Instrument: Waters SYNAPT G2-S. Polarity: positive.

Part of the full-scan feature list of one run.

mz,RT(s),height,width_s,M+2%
684.114,178,6.2e2,6,-
257.066,178,5.7e2,6,-
623.167,178,5.0e2,6,-
510.071,178,4.7e2,5,-
679.093,178,3.9e2,5,-
525.285,179,4.3e2,5,-
432.161,181,6.7e3,7,-
563.231,181,1.8e3,6,-
285.115,181,1.5e3,7,-
267.104,181,1.2e3,6,-
223.116,181,9.9e2,7,-
699.088,181,9.2e2,7,-
455.145,181,6.5e2,7,-
120.075,181,5.9e2,6,-
585.212,181,5.8e2,7,-
757.044,181,5.7e2,7,-
317.065,181,5.2e2,5,-
222.067,181,4.4e2,6,-
694.305,181,4.2e2,5,-
263.146,181,4.0e2,5,-
896.111,181,2.6e2,5,-
530.062,182,3.3e3,10,-
825.376,182,1.1e3,5,-
255.065,182,6.9e2,6,-
418.122,182,4.7e2,7,-
160.067,182,3.5e2,6,-
174.099,184,1.6e3,6,-
439.034,185,3.1e3,4,-
1190.349,185,7.8e2,5,-
654.598,185,7.5e2,8,-
929.470,185,7.1e2,5,-
441.090,186,5.0e3,4,-
363.078,186,5.0e3,7,-
403.059,186,4.9e3,4,-
203.052,186,4.6e3,4,-
185.042,186,3.9e3,6,-
585.138,186,3.7e3,5,-
419.033,186,3.4e3,4,-
522.594,186,1.6e3,26,-
186.087,186,1.5e3,10,-
495.111,186,1.4e3,4,-
569.165,186,1.3e3,8,-
779.149,186,1.1e3,9,-
693.616,186,9.4e2,28,-
661.455,186,8.6e2,6,-
745.416,187,2.5e3,4,-
453.099,187,2.0e3,5,-
234.108,187,1.7e3,5,-
216.098,187,1.6e3,7,-
1101.721,187,1.4e3,26,-
422.105,187,1.2e3,7,-
608.380,187,1.2e3,40,-
655.379,187,1.1e3,10,-
323.094,188,4.5e3,8,-
453.207,188,2.4e3,29,-
162.113,188,2.3e3,9,-
1014.664,188,2.2e3,10,-
191.023,188,2.0e3,28,-
696.643,188,1.6e3,27,-
146.118,188,1.5e3,4,-
236.081,188,1.4e3,4,-
788.603,188,1.3e3,12,-
825.415,188,1.2e3,14,-
1027.642,188,1.2e3,21,-
816.634,188,1.0e3,7,-
498.238,188,1.0e3,5,-
929.710,188,8.7e2,16,-
1061.545,188,8.1e2,13,-
1190.780,188,7.1e2,7,-
590.410,188,6.7e2,7,-
268.299,189,4.6e3,17,-
339.067,189,3.6e3,12,-
284.330,189,2.5e3,61,-
735.137,189,1.7e3,13,-
749.519,189,1.6e3,20,-
853.428,189,1.5e3,7,-
869.435,189,1.5e3,21,-
241.154,189,1.4e3,12,-
837.559,189,1.3e3,12,-
678.469,189,1.2e3,28,-
745.539,189,1.2e3,5,-
781.144,189,1.1e3,14,-
521.303,189,1.0e3,8,-
985.635,189,1.0e3,13,-
948.711,189,9.6e2,8,-
853.163,189,8.1e2,8,-
298.345,189,7.9e2,7,-
655.099,189,7.8e2,7,-
612.551,189,7.7e2,16,-
1017.522,189,7.4e2,10,-
326.377,190,4.3e3,53,-
321.130,190,4.3e3,29,-
668.613,190,4.1e3,27,-
340.392,190,3.2e3,42,-
409.181,190,3.2e3,30,-
229.154,190,2.5e3,11,-
312.361,190,2.1e3,41,-
667.602,190,1.6e3,28,-
793.530,190,1.5e3,7,-
244.080,190,1.3e3,6,-
936.563,190,1.2e3,15,-
570.595,190,1.2e3,24,-
577.366,190,1.1e3,14,-
876.522,190,1.1e3,17,-
233.078,190,1.1e3,12,-
353.217,190,1.0e3,13,-
309.277,190,1.0e3,11,-
633.425,190,9.7e2,8,-
992.736,190,9.5e2,9,-
550.625,191,5.8e3,23,-
388.391,191,3.9e3,42,-
365.155,191,3.6e3,34,-
277.104,191,3.6e3,27,-
999.682,191,2.5e3,26,-
980.270,191,1.8e3,39,-
160.901,191,1.7e3,26,-
160.133,191,1.6e3,4,-
943.691,191,1.5e3,23,-
318.278,191,1.5e3,40,-
701.404,191,1.3e3,19,-
733.525,191,1.3e3,8,-
881.593,191,1.2e3,16,-
567.326,191,1.2e3,14,-
332.550,191,1.2e3,15,-
958.683,191,1.2e3,10,-
753.468,191,1.1e3,9,-
374.328,191,1.1e3,12,-
600.471,191,1.1e3,6,-
659.476,191,1.1e3,23,-
1045.536,191,1.1e3,26,-
788.473,191,1.0e3,21,-
1057.695,191,1.0e3,24,-
130.050,191,9.8e2,6,-
780.148,191,9.6e2,13,-
941.606,191,9.3e2,7,-
579.348,191,9.2e2,23,-
1055.292,191,7.5e2,8,-
1146.744,191,7.1e2,9,-
437.311,193,2.9e3,24,-
694.628,193,2.2e3,24,-
541.259,193,2.0e3,26,-
217.104,193,1.9e3,26,-
429.238,193,1.9e3,31,-
985.703,193,1.6e3,25,-
335.340,193,1.5e3,36,-
311.293,193,1.5e3,40,-
262.103,193,1.4e3,8,-
707.477,193,1.3e3,9,-
774.579,193,1.0e3,7,-
741.523,193,1.0e3,8,-
432.278,193,1.0e3,12,-
985.511,193,9.7e2,15,-
799.538,193,9.4e2,10,-
221.018,194,3.3e3,5,-
908.252,194,3.2e3,25,-
378.148,194,2.1e3,12,-
692.614,194,1.9e3,37,-
365.276,194,1.7e3,22,-
131.002,194,1.5e3,31,-
184.073,194,1.5e3,11,-
320.293,194,1.4e3,41,-
459.283,194,1.2e3,9,-
1001.518,194,1.2e3,13,-
638.587,194,1.1e3,19,-
848.512,194,1.1e3,10,-
892.537,194,1.1e3,5,-
349.181,194,1.1e3,19,-
743.528,194,1.0e3,8,-
377.154,194,8.6e2,6,-
1013.665,195,3.4e3,30,-
640.583,195,3.1e3,28,-
731.524,195,2.1e3,22,-
279.038,195,1.9e3,4,-
203.053,195,1.9e3,4,-
829.659,195,1.9e3,13,-
816.642,195,1.8e3,20,-
717.508,195,1.6e3,23,-
521.313,195,1.5e3,8,-
759.559,195,1.5e3,11,-
495.113,195,1.4e3,6,-
374.326,195,1.4e3,23,-
673.338,195,1.3e3,25,-
813.616,195,1.2e3,9,-
717.361,195,1.1e3,22,-
281.050,195,1.1e3,40,-
523.301,195,1.1e3,21,-
910.248,195,1.0e3,7,-
751.473,195,1.0e3,12,-
803.631,195,9.8e2,5,-
1028.647,195,9.3e2,7,-
363.372,195,8.6e2,15,-
689.484,195,8.2e2,9,-
607.229,195,7.2e2,8,-
849.612,195,7.0e2,14,-
686.197,196,6.7e3,61,-
610.180,196,4.9e3,74,-
156.042,196,3.1e3,22,-
294.153,196,2.5e3,10,-
241.272,196,2.3e3,26,-
798.535,196,2.2e3,24,-
705.497,196,2.1e3,25,-
429.374,196,2.1e3,36,-
957.674,196,2.0e3,26,-
327.076,196,1.6e3,41,-
747.543,196,1.6e3,24,-
843.668,196,1.6e3,12,-
563.201,196,1.3e3,17,-
1001.694,196,1.2e3,10,-
832.498,196,1.2e3,32,-
983.266,196,1.2e3,23,-
327.380,196,1.1e3,37,-
441.305,196,1.1e3,11,-
628.385,196,1.1e3,12,-
463.262,196,1.1e3,16,-
793.538,196,9.4e2,12,-
519.179,196,9.4e2,15,-
766.515,196,9.2e2,19,-
551.500,196,8.4e2,17,-
213.240,196,7.2e2,15,-
164.128,197,4.7e3,79,-
666.599,197,3.2e3,28,-
835.234,197,3.0e3,40,-
612.178,197,2.2e3,58,-
202.082,197,1.7e3,8,-
913.465,197,1.4e3,25,-
720.517,197,1.4e3,23,-
855.672,197,1.4e3,10,-
314.340,197,1.3e3,40,-
310.214,197,1.3e3,24,-
773.576,197,1.2e3,22,-
969.640,197,1.1e3,23,-
341.396,197,1.0e3,26,-
944.697,197,1.0e3,6,-
831.664,197,9.9e2,16,-
959.682,197,8.9e2,17,-
537.162,197,8.7e2,38,-
220.092,198,4.7e3,11,-
762.214,198,2.3e3,46,-
733.535,198,2.2e3,24,-
443.230,198,1.9e3,42,-
585.285,198,1.6e3,32,-
416.371,198,1.5e3,37,-
787.596,198,1.3e3,19,-
815.636,198,1.3e3,21,-
338.245,198,1.2e3,19,-
393.207,198,1.1e3,13,-
830.658,198,1.0e3,18,-
269.303,198,9.1e2,14,-
371.324,198,8.5e2,8,-
684.565,198,7.5e2,11,-
537.483,198,7.3e2,14,-
712.208,199,4.6e3,35,-
405.210,199,1.7e3,4,-
465.342,199,1.5e3,23,-
841.660,199,1.5e3,16,-
516.538,199,1.4e3,31,-
533.339,199,1.3e3,26,-
413.264,199,1.2e3,18,-
242.283,199,1.2e3,36,-
689.473,199,1.2e3,5,-
1029.663,199,1.1e3,22,-
479.274,199,8.9e2,7,-
593.431,199,6.6e2,7,-
941.607,199,6.5e2,5,-
428.371,200,6.6e3,56,-
348.324,200,3.6e3,46,-
907.254,200,3.1e3,29,-
497.233,200,2.3e3,25,-
760.566,200,1.5e3,26,-
183.193,200,1.5e3,39,-
695.632,200,1.4e3,30,-
489.315,200,1.3e3,29,-
355.069,200,1.3e3,39,-
799.545,200,1.1e3,11,-
904.680,200,1.1e3,30,-
789.607,200,1.1e3,10,-
809.532,200,1.1e3,12,-
1100.239,200,9.1e2,9,-
694.433,200,7.0e2,7,-
299.162,200,6.2e2,5,-
306.305,201,4.1e3,83,-
231.251,201,2.5e3,60,-
719.516,201,2.3e3,20,-
1014.670,201,2.2e3,23,-
691.490,201,1.6e3,15,-
836.229,201,1.6e3,22,-
652.405,201,1.4e3,38,-
958.673,201,1.3e3,18,-
829.650,201,1.2e3,13,-
214.253,201,1.2e3,26,-
577.371,201,1.1e3,16,-
751.485,201,9.1e2,11,-
268.286,202,4.1e3,7,-
332.409,202,2.3e3,12,-
745.540,202,2.0e3,14,-
1000.686,202,1.8e3,26,-
283.262,202,1.7e3,40,-
691.483,202,1.6e3,23,-
512.411,202,1.4e3,34,-
761.572,202,1.4e3,32,-
460.477,202,1.1e3,40,-
149.024,202,1.1e3,42,-
178.123,202,9.2e2,12,-
761.386,202,6.9e2,10,-
909.252,203,1.9e3,21,-
471.109,203,1.8e3,11,-
202.180,203,1.1e3,25,-
546.391,203,9.2e2,7,-
853.643,203,9.2e2,11,-
388.251,203,8.3e2,6,-
848.622,203,6.6e2,6,-
396.158,205,2.2e3,13,-
176.875,205,2.1e3,24,-
372.346,205,1.2e3,26,-
753.473,205,1.0e3,8,-
763.539,205,9.0e2,11,-
635.422,205,8.9e2,11,-
713.210,205,8.8e2,10,-
681.490,205,8.8e2,17,-
656.527,205,7.3e2,16,-
485.301,205,7.1e2,14,-
261.130,206,2.9e3,58,-
461.148,206,2.2e3,57,-
672.404,206,1.7e3,36,-
383.249,206,1.5e3,26,-
621.393,206,1.0e3,5,-
441.305,206,9.4e2,5,-
561.257,206,8.8e2,15,-
860.666,206,8.3e2,10,-
809.405,206,7.9e2,8,-
212.237,207,3.7e3,83,-
457.269,207,2.7e3,25,-
130.159,207,2.4e3,60,-
327.200,207,2.2e3,49,-
499.103,207,1.6e3,17,-
747.532,207,1.3e3,8,-
600.466,207,1.3e3,15,-
641.585,207,1.2e3,28,-
759.566,207,1.0e3,14,-
986.709,207,1.0e3,9,-
650.392,207,9.3e2,7,-
1145.749,207,8.1e2,12,-
1030.496,208,3.9e3,4,-
611.181,208,2.9e3,41,-
663.451,208,1.9e3,24,-
982.271,208,1.5e3,36,-
788.599,208,1.3e3,23,-
585.352,208,1.2e3,14,-
790.584,208,1.1e3,11,-
910.248,208,8.5e2,12,-
560.075,209,3.2e3,4,-
732.534,209,2.0e3,6,-
567.324,209,1.3e3,14,-
259.281,209,1.3e3,34,-
696.432,209,1.2e3,28,-
468.387,209,1.1e3,21,-
925.626,209,1.0e3,8,-
439.140,210,6.2e3,4,-
348.068,210,4.0e3,5,-
251.175,210,2.1e3,14,-
780.250,210,1.9e3,37,-
415.251,210,1.4e3,38,-
136.062,210,1.4e3,6,-
980.586,210,9.8e2,30,-
212.842,211,2.8e3,6,-
779.258,211,1.5e3,35,-
328.319,211,1.2e3,24,-
332.491,211,1.2e3,10,-
629.310,211,9.3e2,7,-
520.329,212,1.4e3,40,-
441.316,212,1.2e3,9,-
584.356,212,9.2e2,16,-
560.322,212,6.7e2,6,-
806.234,213,3.8e3,14,-
721.499,213,3.2e3,40,-
724.218,213,1.6e3,13,-
716.431,213,1.6e3,38,-
556.440,213,1.5e3,33,-
628.379,213,1.4e3,19,-
324.324,213,1.2e3,12,-
634.447,213,9.9e2,26,-
752.343,213,8.4e2,14,-
978.760,213,8.1e2,5,-
922.414,214,2.2e3,19,-
981.272,214,1.9e3,9,-
402.406,214,1.4e3,35,-
964.709,214,1.1e3,25,-
250.103,215,5.5e3,4,-
204.098,215,5.4e3,10,-
394.143,215,5.1e3,5,-
822.326,215,4.9e3,10,-
232.092,215,4.2e3,4,-
264.117,215,4.0e3,5,-
202.082,215,4.0e3,5,-
226.081,215,3.6e3,5,-
722.499,215,3.5e3,10,-
184.072,215,3.4e3,5,-
138.055,215,3.3e3,10,-
399.249,215,3.2e3,10,-
228.097,215,3.0e3,5,-
